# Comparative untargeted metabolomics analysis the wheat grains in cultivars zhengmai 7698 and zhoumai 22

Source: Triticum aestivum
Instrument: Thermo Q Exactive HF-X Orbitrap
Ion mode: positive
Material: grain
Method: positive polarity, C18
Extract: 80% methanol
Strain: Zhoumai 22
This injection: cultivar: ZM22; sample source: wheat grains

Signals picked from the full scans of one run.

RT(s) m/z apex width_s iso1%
10 113.0236 4.9e6 1 -
20 113.0236 4.2e6 8 -
31 163.0055 2.8e7 1 -
31 176.9849 2.8e7 1 -
31 248.9009 2.7e7 1 -
31 177.0212 2.5e7 1 -
31 280.9271 2.4e7 1 -
31 281.9125 2.0e7 1 -
31 191.9725 1.7e7 1 -
31 118.9643 1.6e7 1 -
31 182.9957 1.5e7 1 -
31 197.0113 1.4e7 1 -
31 182.0240 1.3e7 1 -
31 189.0052 1.2e7 1 -
31 190.0037 1.1e7 1 -
31 113.0237 1.0e7 35 -
31 104.1075 9.9e6 1 -
31 260.9214 9.9e6 1 -
31 132.9524 9.7e6 1 -
31 336.9316 9.0e6 1 -
31 261.9194 7.9e6 1 -
31 168.0082 7.5e6 1 -
31 266.9102 7.0e6 1 -
31 177.9930 7.0e6 1 -
31 120.9595 6.9e6 1 -
31 322.9158 6.4e6 1 -
31 137.9902 6.1e6 1 -
31 217.0164 6.1e6 1 -
31 179.0368 5.1e6 1 -
31 161.9903 4.8e6 1 -
31 161.9982 4.3e6 1 -
31 181.0008 4.3e6 1 -
31 145.9667 4.0e6 1 -
31 221.5332 3.9e6 2 -
31 116.9641 3.7e6 1 -
31 199.0116 9.8e6 1 -
31 145.0175 8.1e6 3 -
31 234.9220 6.7e6 3 -
31 103.0072 5.8e6 2 -
31 293.9344 5.5e6 2 -
